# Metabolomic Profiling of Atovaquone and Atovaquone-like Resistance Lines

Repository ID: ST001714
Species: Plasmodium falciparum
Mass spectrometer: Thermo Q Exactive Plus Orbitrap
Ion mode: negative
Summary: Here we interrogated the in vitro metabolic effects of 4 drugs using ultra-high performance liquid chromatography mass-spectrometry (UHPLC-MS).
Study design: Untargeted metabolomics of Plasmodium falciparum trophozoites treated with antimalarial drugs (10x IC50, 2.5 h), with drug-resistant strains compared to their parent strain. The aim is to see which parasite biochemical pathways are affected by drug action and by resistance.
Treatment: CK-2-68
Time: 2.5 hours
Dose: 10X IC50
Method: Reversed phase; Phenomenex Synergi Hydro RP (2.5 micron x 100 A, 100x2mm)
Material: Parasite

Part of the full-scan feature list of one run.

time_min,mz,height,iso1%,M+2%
18.75,366.302,5.9e5,22,-
18.75,310.276,1.5e5,21,-
18.75,406.279,9.7e4,-,-
18.76,311.234,1.9e5,21,-
18.76,251.213,1.7e5,20,-
18.76,347.211,9.9e4,-,-
18.78,342.302,4.9e5,21,-
18.78,252.197,2.7e5,15,-
18.78,255.208,1.7e5,18,-
18.78,338.198,1.1e5,-,-
18.78,467.161,1.1e5,-,-
18.79,302.197,6.2e5,16,-
18.79,315.229,5.2e5,17,-
18.79,251.096,1.9e5,-,-
18.79,938.246,1.5e5,-,-
18.79,250.181,1.4e5,-,-
18.79,308.260,1.2e5,-,-
18.81,445.187,6.0e5,26,-
18.81,335.211,3.8e5,16,33
18.82,937.243,2.8e5,-,-
18.82,542.418,1.4e5,35,-
18.82,508.376,1.3e5,26,-
18.82,350.198,1.2e5,-,-
18.82,271.203,9.0e4,-,-
18.83,334.250,4.1e5,20,-
18.83,485.360,2.7e5,29,-
18.83,317.200,1.7e5,22,39
18.83,345.240,1.3e5,-,-
18.83,524.407,1.2e5,30,-
18.83,301.250,1.1e5,-,-
18.84,368.317,3.1e5,23,-
18.84,469.329,2.8e5,28,-
18.84,541.386,1.3e5,30,-
18.85,324.179,2.1e5,16,-
18.85,347.205,1.7e5,-,-
18.85,537.355,1.5e5,33,-
18.85,250.218,1.2e5,-,-
18.86,329.245,5.4e5,18,-
18.86,348.201,3.6e5,14,-
18.86,553.386,3.3e5,29,-
18.86,372.220,2.6e5,18,18
18.86,308.187,1.5e5,20,-
18.86,318.192,1.4e5,-,-
18.86,434.311,1.2e5,-,-
18.86,621.413,9.8e4,-,-
18.86,305.201,9.4e4,-,-
18.87,467.109,2.4e5,-,-
18.87,357.276,2.3e5,21,-
18.87,416.227,2.3e5,20,-
18.87,294.171,2.3e5,19,-
18.87,319.216,2.2e5,16,-
18.87,392.206,1.7e5,-,-
18.87,415.231,1.1e5,-,-
18.89,267.160,2.0e5,18,-
18.90,365.245,4.4e5,21,-
18.90,381.276,4.2e5,21,-
18.90,444.973,3.2e5,-,-
18.90,269.140,1.3e5,-,-
18.90,295.155,9.0e4,-,-
18.91,346.260,1.1e5,-,-
18.92,374.309,6.5e5,20,-
18.92,286.203,4.0e5,18,-
18.92,395.328,2.7e5,25,-
18.92,394.294,1.6e5,-,-
18.92,373.312,1.6e5,-,-
18.92,418.316,1.4e5,22,-
18.92,471.344,1.4e5,27,-
18.92,332.244,1.4e5,-,-
18.93,275.187,2.0e5,18,-
18.93,264.137,1.9e5,-,-
18.93,541.459,1.7e5,35,-
18.93,362.255,1.7e5,-,-
18.93,455.313,2.8e5,28,-
18.93,521.360,1.4e5,-,-
18.93,330.184,1.2e5,-,-
18.94,579.511,2.9e5,35,-
18.94,408.312,1.3e5,-,-
18.94,384.312,1.2e5,-,-
18.94,577.423,1.1e5,-,-
18.94,382.260,9.9e4,-,-
18.95,493.365,4.3e5,30,-
18.95,302.190,3.7e5,26,31
18.95,426.323,1.1e5,-,-
18.96,550.386,1.3e5,35,-
18.96,521.396,1.3e5,30,-
18.96,304.213,1.2e5,-,-
18.96,451.318,9.5e4,-,-
18.97,509.396,2.4e5,28,-
18.98,399.250,1.9e5,23,-
18.99,316.249,7.0e5,19,-
18.99,353.281,4.0e5,21,-
18.99,385.308,3.6e5,23,-
18.99,323.234,1.8e5,21,-
18.99,384.259,1.7e5,-,-
18.99,320.200,1.4e5,-,-
18.99,537.391,1.1e5,-,-
19.00,434.266,5.5e5,24,-
19.00,284.223,4.4e5,17,-
19.00,357.240,3.4e5,20,-
19.00,328.213,3.3e5,22,-
